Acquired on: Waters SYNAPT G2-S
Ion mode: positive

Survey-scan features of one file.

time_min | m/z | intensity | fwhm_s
15.96 | 120.9825 | 6.2e2 | 66
15.96 | 192.9800 | 6.0e2 | 32
16.04 | 429.0878 | 9.0e3 | 107
16.04 | 551.5014 | 8.5e3 | 32
16.04 | 810.7483 | 7.4e3 | 24
16.04 | 577.5168 | 6.1e3 | 29
16.04 | 811.7621 | 4.0e3 | 25
16.04 | 797.7320 | 2.6e3 | 32
16.04 | 668.6134 | 1.6e3 | 46
16.04 | 603.5430 | 1.5e3 | 41
16.04 | 605.5467 | 1.4e3 | 37
16.04 | 797.7515 | 1.3e3 | 32
16.04 | 640.5848 | 1.1e3 | 32
16.04 | 294.2077 | 1.1e3 | 95
16.04 | 801.6822 | 1.0e3 | 25
16.04 | 512.4130 | 9.5e2 | 51
16.04 | 432.0865 | 9.2e2 | 41
16.04 | 570.5970 | 8.5e2 | 37
16.04 | 179.0350 | 8.2e2 | 61
16.04 | 208.0322 | 7.7e2 | 115
16.04 | 827.7180 | 7.4e2 | 20
16.04 | 209.9148 | 5.0e2 | 29
16.10 | 824.7656 | 9.4e3 | 29
16.10 | 838.7799 | 5.0e3 | 32
16.10 | 603.5305 | 3.4e3 | 36
16.10 | 565.5170 | 3.1e3 | 29
16.10 | 579.5321 | 2.3e3 | 46
16.10 | 489.0541 | 1.3e3 | 178
16.10 | 830.7192 | 1.3e3 | 25
16.10 | 819.6816 | 1.2e3 | 29
16.10 | 837.7853 | 9.0e2 | 37
16.10 | 191.0011 | 7.2e2 | 58
16.10 | 746.5559 | 6.3e2 | 49
16.18 | 836.7703 | 3.7e3 | 13
16.18 | 827.6423 | 1.5e3 | 25
16.18 | 445.1189 | 1.2e3 | 46
16.18 | 847.7132 | 1.2e3 | 34
16.18 | 591.5321 | 9.5e2 | 29
16.18 | 237.0789 | 9.1e2 | 46
16.18 | 523.5997 | 9.0e2 | 173
16.18 | 638.6079 | 6.1e2 | 66
16.18 | 291.9940 | 5.9e2 | 37
16.18 | 343.3008 | 5.4e2 | 29
16.24 | 210.1838 | 9.1e2 | 44
16.24 | 737.6357 | 8.3e2 | 46
16.24 | 801.6147 | 8.0e2 | 20
16.24 | 829.7318 | 7.4e2 | 29
16.24 | 209.0294 | 5.4e2 | 46
16.24 | 181.0336 | 3.7e2 | 20
16.24 | 804.6058 | 3.5e2 | 17
16.32 | 219.1888 | 7.8e2 | 41
16.32 | 553.5084 | 7.2e2 | 49
16.32 | 600.4695 | 7.1e2 | 58
16.32 | 457.2719 | 6.5e2 | 54
16.32 | 212.1638 | 4.6e2 | 49
16.38 | 504.1061 | 1.8e3 | 157
16.38 | 817.6478 | 1.6e3 | 41
16.38 | 696.6495 | 1.2e3 | 66
16.38 | 835.5867 | 1.0e3 | 54
16.38 | 505.0956 | 9.9e2 | 54
16.38 | 297.2171 | 9.6e2 | 222
16.38 | 580.5338 | 9.4e2 | 37
16.38 | 313.2737 | 9.4e2 | 115
16.38 | 538.1527 | 8.7e2 | 46
16.38 | 808.7211 | 8.5e2 | 34
16.38 | 607.5661 | 8.4e2 | 29
16.38 | 465.3433 | 6.9e2 | 32
16.38 | 843.7419 | 6.6e2 | 29
16.38 | 521.4574 | 5.7e2 | 98
16.38 | 839.6114 | 5.2e2 | 32
16.38 | 752.6408 | 4.9e2 | 29
16.44 | 552.6292 | 1.0e3 | 25
16.44 | 723.5200 | 9.9e2 | 86
16.44 | 227.2005 | 9.0e2 | 242
16.44 | 614.1905 | 6.7e2 | 37
16.44 | 540.4449 | 6.1e2 | 49
16.44 | 584.4698 | 5.0e2 | 95
16.44 | 565.5627 | 4.6e2 | 25
16.52 | 480.2754 | 3.0e3 | 25
16.52 | 787.6023 | 1.7e3 | 41
16.52 | 838.2389 | 1.1e3 | 29
16.52 | 841.6794 | 9.7e2 | 25
16.52 | 237.1599 | 8.7e2 | 58
16.52 | 219.1864 | 8.4e2 | 41
16.52 | 153.0914 | 4.2e2 | 37
16.58 | 462.2658 | 5.0e3 | 37
16.58 | 824.7570 | 1.2e3 | 41
16.58 | 745.5507 | 9.3e2 | 69
16.58 | 251.0458 | 8.8e2 | 46
16.58 | 697.6535 | 8.1e2 | 74
16.58 | 535.4685 | 7.8e2 | 20
16.58 | 234.1854 | 7.6e2 | 252
16.58 | 766.6875 | 6.7e2 | 44
16.58 | 337.2524 | 6.2e2 | 32
16.58 | 731.5244 | 5.3e2 | 54
16.58 | 774.5851 | 5.2e2 | 86
16.58 | 281.1001 | 4.0e2 | 25
16.66 | 786.5990 | 1.3e3 | 102
16.66 | 837.2537 | 1.1e3 | 25
16.66 | 792.7067 | 7.4e2 | 32
16.66 | 837.5975 | 6.7e2 | 46
16.66 | 811.7567 | 6.2e2 | 86
16.66 | 815.6148 | 6.1e2 | 37
16.66 | 733.5318 | 5.3e2 | 32
16.66 | 520.1396 | 5.2e2 | 49
16.66 | 649.6108 | 5.0e2 | 41
16.72 | 603.5351 | 1.2e3 | 29
16.72 | 552.6343 | 1.0e3 | 122
16.72 | 150.1128 | 7.8e2 | 152
16.72 | 775.6027 | 6.3e2 | 29
16.72 | 270.3150 | 6.0e2 | 36
16.72 | 284.2959 | 5.7e2 | 46
16.72 | 490.0528 | 5.6e2 | 24
16.72 | 761.5834 | 5.3e2 | 78
16.72 | 280.1913 | 5.1e2 | 49
16.72 | 445.2643 | 4.7e2 | 53
16.72 | 435.3640 | 4.0e2 | 29
16.80 | 209.1657 | 2.6e3 | 91
16.80 | 522.5955 | 2.2e3 | 161
16.80 | 381.2505 | 2.1e3 | 110
16.80 | 818.6719 | 9.6e2 | 73
16.80 | 256.2637 | 8.8e2 | 214
16.80 | 732.5465 | 7.9e2 | 169
16.80 | 354.2850 | 7.7e2 | 86
16.80 | 202.1806 | 5.2e2 | 103
16.86 | 696.6403 | 1.3e3 | 50
16.86 | 763.2315 | 1.1e3 | 41
16.86 | 780.1429 | 7.8e2 | 29
16.86 | 765.2154 | 4.7e2 | 16
16.86 | 664.6284 | 4.5e2 | 29
16.92 | 762.2163 | 8.9e3 | 202
16.92 | 283.0505 | 1.7e3 | 49
16.92 | 607.3883 | 1.3e3 | 83
16.92 | 830.6647 | 9.2e2 | 44
16.92 | 441.3204 | 7.6e2 | 54
16.92 | 221.1392 | 6.1e2 | 136
16.92 | 711.2068 | 5.7e2 | 62
16.92 | 775.6212 | 5.5e2 | 24
16.92 | 659.4772 | 4.9e2 | 20
16.92 | 761.5586 | 4.6e2 | 41
17.00 | 689.1889 | 1.8e3 | 17
17.00 | 845.6819 | 1.4e3 | 66
17.00 | 764.5434 | 1.1e3 | 144
17.00 | 815.6302 | 9.9e2 | 32
17.00 | 640.5837 | 9.3e2 | 190
17.00 | 427.3896 | 7.3e2 | 71
17.00 | 362.3682 | 7.1e2 | 58
17.00 | 224.1642 | 6.8e2 | 49
17.00 | 839.6284 | 6.8e2 | 100
17.00 | 432.0843 | 6.7e2 | 49
17.00 | 663.6272 | 5.6e2 | 78
17.00 | 605.5501 | 4.8e2 | 32
17.00 | 717.5190 | 4.4e2 | 20
17.06 | 512.4138 | 9.6e2 | 148
17.06 | 226.1444 | 8.7e2 | 178
17.06 | 759.5687 | 7.7e2 | 61
17.06 | 773.5827 | 7.4e2 | 36
17.06 | 238.1801 | 7.1e2 | 251
17.06 | 465.3436 | 6.7e2 | 73
17.06 | 570.4544 | 6.0e2 | 24
17.06 | 411.3732 | 5.7e2 | 34
17.06 | 703.5051 | 5.4e2 | 62
17.06 | 284.2924 | 5.4e2 | 41
17.06 | 193.1423 | 5.2e2 | 41
17.06 | 222.0879 | 4.9e2 | 37
17.06 | 475.0014 | 4.4e2 | 58
17.06 | 828.5165 | 3.7e2 | 49
17.14 | 519.1396 | 1.2e3 | 107
17.14 | 283.2633 | 1.1e3 | 176
17.14 | 816.6591 | 1.1e3 | 66
17.14 | 832.6862 | 1.0e3 | 70
17.14 | 520.3314 | 1.0e3 | 164
17.14 | 577.5110 | 8.9e2 | 29
17.14 | 820.7381 | 8.7e2 | 144
17.14 | 760.5821 | 7.7e2 | 70
17.14 | 195.1125 | 6.8e2 | 49
17.14 | 745.5400 | 6.6e2 | 66
17.14 | 786.6136 | 6.1e2 | 22
17.14 | 376.3599 | 5.6e2 | 36
17.14 | 391.3405 | 5.1e2 | 41
17.14 | 526.4296 | 5.1e2 | 49
17.14 | 401.2372 | 5.1e2 | 62
17.14 | 695.5919 | 4.9e2 | 29
17.20 | 764.5282 | 9.2e2 | 115
17.20 | 195.1190 | 8.6e2 | 53
17.20 | 837.6058 | 6.4e2 | 58
17.20 | 801.6446 | 5.9e2 | 37
17.20 | 175.1329 | 5.9e2 | 218
17.20 | 325.2095 | 5.0e2 | 37
17.28 | 133.0863 | 2.0e3 | 252
17.28 | 237.1614 | 1.0e3 | 73
17.28 | 309.1880 | 9.9e2 | 140
17.28 | 225.1963 | 8.2e2 | 239
17.28 | 158.1540 | 7.5e2 | 86
17.28 | 758.5648 | 5.8e2 | 74
17.28 | 777.5765 | 5.4e2 | 58
17.28 | 807.7189 | 5.4e2 | 34
17.28 | 228.2321 | 4.7e2 | 58
17.28 | 325.3303 | 4.6e2 | 37
17.34 | 763.2162 | 3.6e3 | 161
